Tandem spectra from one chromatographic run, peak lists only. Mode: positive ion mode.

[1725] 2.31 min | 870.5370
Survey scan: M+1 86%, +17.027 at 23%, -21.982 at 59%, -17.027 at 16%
  Peak m/z     I(rel)
=====================
   870.538        100
   811.446         23
   811.494         16
   812.571         16
   854.526         16
   184.070          8
   812.523          8
   812.547          8
   854.583          8
   867.825          8

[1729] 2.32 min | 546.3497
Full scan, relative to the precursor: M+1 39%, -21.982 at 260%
  Peak m/z     I(rel)
=====================
   184.072        100
   487.261        100
   546.342        100
   104.100         40
   104.114         40
   487.280         40
   487.298         40
   522.342         40
   528.352         40
   146.980         20
   487.224         20
   528.323         20

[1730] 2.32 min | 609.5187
  Peak m/z     I(rel)
=====================
   592.387        100
   119.087         67
   133.076         67
   133.087         67
   177.114         67
    89.063         33
   121.097         33
   184.063         33
   307.296         33
   592.346         33
   592.404         33
   609.525         33

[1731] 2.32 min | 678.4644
  Peak m/z     I(rel)
=====================
   184.078        100

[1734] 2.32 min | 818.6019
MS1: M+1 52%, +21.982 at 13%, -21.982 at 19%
  Peak m/z     I(rel)
=====================
   818.595        100
   184.076         54
   792.583          6

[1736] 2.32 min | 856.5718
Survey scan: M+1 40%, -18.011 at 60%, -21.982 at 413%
  Peak m/z     I(rel)
=====================
   856.581        100
   797.492         21
   828.519         11
   828.555         11
   828.592         11
   797.460         11
   184.069          7
   673.513          7
   184.080          4
   698.436          4
   769.433          4
   770.595          4
   797.425          4
   828.466          4

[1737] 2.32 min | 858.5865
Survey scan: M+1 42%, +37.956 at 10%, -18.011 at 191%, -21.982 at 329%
  Peak m/z     I(rel)
=====================
   184.074        100
   799.482         67
   799.517         67
   856.569         67
   699.443         33
   797.488         33
   800.503         33
   800.590         33

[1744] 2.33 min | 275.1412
  Peak m/z     I(rel)
=====================
   213.235        100
    58.062         33
   114.121         33
   114.130         33
   144.041         33
   172.121         33
   257.269         33

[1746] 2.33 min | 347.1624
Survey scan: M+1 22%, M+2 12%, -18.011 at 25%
  Peak m/z     I(rel)
=====================
   169.059        100
   186.143        100
   212.118        100
   244.138        100
    86.007         50
    97.066         50
   137.095         50
   154.128         50
   244.127         50
   273.116         50

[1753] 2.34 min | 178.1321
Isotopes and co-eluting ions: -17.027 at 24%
  Peak m/z     I(rel)
=====================
    44.051        100
    76.038        100
    91.052        100
   119.052        100
   135.092        100
   136.105        100
   137.099        100
   161.109        100

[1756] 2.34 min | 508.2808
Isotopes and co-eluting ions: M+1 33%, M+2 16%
  Peak m/z     I(rel)
=====================
   184.070        100
    44.048         67
   104.100         33
   240.095         33

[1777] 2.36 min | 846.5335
  Peak m/z     I(rel)
=====================
   787.437        100
   787.476         75
   184.069         50
   787.413         50
   844.500         50
   518.316         25
   688.445         25
   786.967         25
   787.500         25
   844.520         25

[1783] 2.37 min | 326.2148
  Peak m/z     I(rel)
=====================
   230.244        100
    45.034         67
    57.064         33
    62.056         33
    87.045         33
    89.055         33
    89.065         33
   133.079         33
   212.234         33

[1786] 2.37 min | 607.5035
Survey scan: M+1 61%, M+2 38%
  Peak m/z     I(rel)
=====================
   279.268        100
   607.504         75
    81.067         50
    95.085         50
   133.107         50
   184.082         50
    67.051         25
    69.068         25
    79.048         25
    83.076         25
    93.064         25
    97.062         25
    97.103         25
   119.090         25
   121.097         25
   131.082         25
   133.091         25
   157.103         25
   209.124         25
   219.210         25
   309.225         25

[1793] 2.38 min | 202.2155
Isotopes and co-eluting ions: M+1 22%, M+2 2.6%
  Peak m/z     I(rel)
=====================
    43.052        100
    44.051        100
   202.212        100
    41.037         67
    57.068         67
    62.058         67
   102.087         67
    57.071         33
    71.087         33
    84.078         33
    85.061         33
   101.961         33
   105.067         33
   123.108         33

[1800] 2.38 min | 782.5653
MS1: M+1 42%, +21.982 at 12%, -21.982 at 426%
  Peak m/z     I(rel)
=====================
   782.575        100
   184.073         33
   723.487          6
   599.506          2

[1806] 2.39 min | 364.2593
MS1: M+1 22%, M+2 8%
  Peak m/z     I(rel)
=====================
   266.284        100
   364.257         16
    55.050          8
    84.078          8
    88.017          8
   151.101          8

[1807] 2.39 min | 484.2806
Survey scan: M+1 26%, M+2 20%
  Peak m/z     I(rel)
=====================
    44.049        100
   133.088        100

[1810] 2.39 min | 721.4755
  Peak m/z     I(rel)
=====================
   716.557        100
   184.069         80
   597.481         60
   185.075         40
   716.621         40

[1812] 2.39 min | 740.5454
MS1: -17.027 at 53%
  Peak m/z     I(rel)
=====================
   740.550        100
   184.076         71
   599.516         49
   681.473         45
   723.423         29
   133.084         22
   681.495         22
   309.181         15
    89.057          7
   161.109          7
   162.965          7
   177.114          7
   359.253          7
   362.291          7
   557.481          7
   681.429          7
   722.561          7
   723.468          7

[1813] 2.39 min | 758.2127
  Peak m/z     I(rel)
=====================
   184.074        100

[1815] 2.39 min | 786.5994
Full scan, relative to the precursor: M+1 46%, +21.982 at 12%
  Peak m/z     I(rel)
=====================
   786.598        100
   184.074         52

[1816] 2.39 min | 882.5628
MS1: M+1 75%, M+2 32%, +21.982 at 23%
  Peak m/z     I(rel)
=====================
   786.602        100
   184.071         13
   882.563          7

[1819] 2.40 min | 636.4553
  Peak m/z     I(rel)
=====================
   184.074        100
   636.446         23
   236.235          8

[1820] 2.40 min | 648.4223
  Peak m/z     I(rel)
=====================
   184.078        100
   648.431         44

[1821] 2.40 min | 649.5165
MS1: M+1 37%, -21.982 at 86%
  Peak m/z     I(rel)
=====================
   649.508        100
   121.102         24
   184.070         24
    83.081         12
   105.069         12
   265.237         12
   339.283         12

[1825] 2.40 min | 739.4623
  Peak m/z     I(rel)
=====================
   739.471        100
   184.080         50
   598.491         50
   680.434         50
   680.467         50
   162.951         25
   162.964         25
   361.270         25
   615.475         25
   680.504         25

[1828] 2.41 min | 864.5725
  Peak m/z     I(rel)
=====================
   782.555        100
   780.559         85
   184.069         34
   721.466         34
   780.492         34
   782.614         34
   597.477         17
   830.583         17

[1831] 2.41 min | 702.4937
  Peak m/z     I(rel)
=====================
   184.072        100
   702.490         31
   339.296         25
   339.275         19
   313.276         13
   364.254         13
   364.275         13
   503.301         13
   124.994          6
   177.108          6
   185.073          6
   313.286          6
   390.278          6
   561.509          6

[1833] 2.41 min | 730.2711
  Peak m/z     I(rel)
=====================
   184.072        100

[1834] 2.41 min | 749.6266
  Peak m/z     I(rel)
=====================
   184.070        100
   386.285         75
   385.275         55
   730.519         47
   364.270         35
   730.557         35
   365.266         26
   365.284         26
   185.075         17
   186.072         17
   625.532         17
   730.587         17
   146.980          9
   186.080          9
   365.228          9
   439.275          9
   608.519          9
   625.486          9
   730.485          9

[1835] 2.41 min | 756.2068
  Peak m/z     I(rel)
=====================
   184.074        100
   697.467          6
   696.428          5

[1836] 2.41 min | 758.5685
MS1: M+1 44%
  Peak m/z     I(rel)
=====================
   758.570        100
   184.074         68

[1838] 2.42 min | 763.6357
  Peak m/z     I(rel)
=====================
   760.587        100
   184.078         45
   185.071         14
   186.076         11

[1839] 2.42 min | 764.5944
  Peak m/z     I(rel)
=====================
   623.498        100
   764.604         60
   184.072         35
   185.075         19
   186.085          8
   185.086          6
   187.076          6
   622.492          6
   313.283          4
   339.275          4
   387.285          4
   621.531          4
   621.563          4
   705.473          4
   706.548          4

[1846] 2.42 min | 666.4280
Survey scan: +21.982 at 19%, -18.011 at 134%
  Peak m/z     I(rel)
=====================
   184.073        100
   666.435         62
    86.100         16
    89.056         16
   650.433         16
   650.466         16

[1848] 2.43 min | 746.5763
  Peak m/z     I(rel)
=====================
   746.581        100
   184.071         86

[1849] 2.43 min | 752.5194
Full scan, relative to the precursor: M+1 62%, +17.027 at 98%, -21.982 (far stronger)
  Peak m/z     I(rel)
=====================
   752.510        100
   746.589         65
   693.425         32
   184.078         23
   569.436         14
   611.535         14
   693.484         14
   746.531         14
   361.270          9
   363.300          9
   364.251          9
   388.295          9
   389.321          9
   392.296          9
   569.476          9
    86.092          5
   146.975          5
   361.280          5
   362.291          5
   388.279          5
   391.272          5
   611.469          5

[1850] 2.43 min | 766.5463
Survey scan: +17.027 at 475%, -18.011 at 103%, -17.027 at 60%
  Peak m/z     I(rel)
=====================
   625.529        100
   707.479         19
   184.073         16
   752.518          7
   339.286          5
   636.443          5
   707.449          5
   723.480          5
   752.575          5

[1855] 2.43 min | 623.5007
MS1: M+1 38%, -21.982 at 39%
  Peak m/z     I(rel)
=====================
   623.502        100
   184.069         29
    95.081         10
    98.980         10
   124.992         10
   125.010         10
   135.118         10
   145.104         10
   173.131         10
   185.075         10
   185.128         10
   239.225         10
   339.288         10

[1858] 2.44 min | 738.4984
  Peak m/z     I(rel)
=====================
   718.567        100
   738.494         81
   597.467         76
   184.071         61
   718.597         61
   679.464         46
   679.493         46
   597.525         45
   184.088         31
   718.510         31
   361.275         15
   378.252         15
   679.427         15
   679.508         15
   695.465         15

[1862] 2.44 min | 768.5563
  Peak m/z     I(rel)
=====================
   768.565        100
   627.562         27
   184.069         21
   709.506         18
   709.454         11
   341.305          5
   709.412          5
    86.096          3
   585.475          3
   585.533          3
   709.555          3
   146.975          2
   146.985          2
   185.069          2
   269.227          2
   482.323          2
   563.506          2
   585.451          2
   623.471          2
   623.534          2
   625.483          2
   626.503          2

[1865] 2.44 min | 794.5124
  Peak m/z     I(rel)
=====================
   184.074        100
   787.619         91
   653.544         54
   653.594         32
   636.443         16
   653.490         16
   735.446         16
   735.484         16
   185.077          8
   186.068          8
   238.079          8
   342.303          8
   523.326          8
   537.325          8
   607.404          8
   621.420          8
   635.447          8
   649.394          8
   735.419          8
   735.511          8
   787.520          8
   792.062          8

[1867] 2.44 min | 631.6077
  Peak m/z     I(rel)
=====================
   631.616        100
   572.360          6
   629.647          6

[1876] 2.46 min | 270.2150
  Peak m/z     I(rel)
=====================
   210.184        100
    55.056         33
    69.066         33
   158.158         33

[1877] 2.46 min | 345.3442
  Peak m/z     I(rel)
=====================
   284.304        100
   242.199         67
   284.287         67
    89.061         33
   112.041         33
   184.200         33
   258.264         33

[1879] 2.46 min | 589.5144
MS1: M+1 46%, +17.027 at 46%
  Peak m/z     I(rel)
=====================
   251.244        100
   265.243        100

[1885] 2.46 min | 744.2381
  Peak m/z     I(rel)
=====================
   184.070        100
   603.548         78
   685.399          6

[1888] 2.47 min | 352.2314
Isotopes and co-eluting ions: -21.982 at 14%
  Peak m/z     I(rel)
=====================
   176.077        100
   160.037         90
   292.201         42
   114.039         34
    91.056         17
   189.059         17
   249.188         17
   249.206         17
   352.232         17
    98.019          8
   249.175          8

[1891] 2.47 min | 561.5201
  Peak m/z     I(rel)
=====================
   279.258        100
   502.226        100

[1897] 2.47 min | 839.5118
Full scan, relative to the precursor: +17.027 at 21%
  Peak m/z     I(rel)
=====================
   754.534        100
   839.513         79
   770.529         50
   754.585         30
   770.552         30
   184.070         15
   711.419         15
   770.607         15
   781.611         15
   262.042          8
   695.431          8
   711.453          8
   754.457          8
   754.604          8
   770.459          8
   822.519          8
   836.852          8

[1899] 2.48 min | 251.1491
  Peak m/z     I(rel)
=====================
   110.078        100
    59.050         67
    83.062         33
    95.081         33
   178.123         33

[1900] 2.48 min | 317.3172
  Peak m/z     I(rel)
=====================
   256.263        100
    70.068         20
    88.072         20
   214.161         20
   230.244         20
   256.281         20
   281.251         20

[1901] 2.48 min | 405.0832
  Peak m/z     I(rel)
=====================
   405.265        100

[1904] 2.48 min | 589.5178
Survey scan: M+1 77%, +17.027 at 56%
  Peak m/z     I(rel)
=====================
   589.514        100
   265.248         50
    81.068         25
    95.085         25
   251.226         25
   575.487         25
   575.514         25
   587.721         25

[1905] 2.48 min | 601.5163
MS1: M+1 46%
  Peak m/z     I(rel)
=====================
   601.516        100
   109.105         23
    95.086         16
   265.257         16
   313.268         16
    55.053          8
   107.090          8
   123.116          8
   263.224          8
   265.239          8
   289.256          8
   315.286          8

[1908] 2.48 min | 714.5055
  Peak m/z     I(rel)
=====================
   714.511        100
   706.537         68
   573.480         41
   184.070         33
   573.503         25
   655.395         25
   655.445         25
   706.492         25
   184.082         17
   573.520         17
    86.095          8
   146.978          8
   531.422          8
   531.448          8
   655.341          8
   655.481          8

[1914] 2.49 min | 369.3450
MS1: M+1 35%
  Peak m/z     I(rel)
=====================
   310.266        100
    91.055         60
   100.071         60
   162.036         60
   369.343         60
    83.049         40
   160.044         40
   204.029         40
   219.059         40
    70.061         20
    90.051         20
    92.058         20
    98.055         20
   116.030         20
   219.046         20
   222.030         20
   310.294         20
   320.080         20
   327.085         20

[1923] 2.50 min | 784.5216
  Peak m/z     I(rel)
=====================
   184.071        100
   767.451         34
   725.488         29
   603.538         21
   601.503         16
   744.478         16
   767.486         16
   725.533         16
    89.055         11
   133.079         11
   133.094         11
   146.975         11
   177.108         11
   600.511         11
   603.514         11
   724.493         11
   744.547         11
   744.578         11
   744.620         11
    86.093          5
   175.098          5
   441.280          5

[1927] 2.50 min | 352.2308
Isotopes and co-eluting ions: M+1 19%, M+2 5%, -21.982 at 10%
  Peak m/z     I(rel)
=====================
   160.040        100
   176.074         89
   292.189         23
   114.028         14
    87.027          9
    91.052          9
    98.029          9
   189.069          9
   189.076          9
   249.197          9
   292.234          5

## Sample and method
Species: Homo sapiens
MS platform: ABI Sciex 6600 TripleTOF
Material: Cultured cells
Strain: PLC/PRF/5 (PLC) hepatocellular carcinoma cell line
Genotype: circLARP2 knockout
Run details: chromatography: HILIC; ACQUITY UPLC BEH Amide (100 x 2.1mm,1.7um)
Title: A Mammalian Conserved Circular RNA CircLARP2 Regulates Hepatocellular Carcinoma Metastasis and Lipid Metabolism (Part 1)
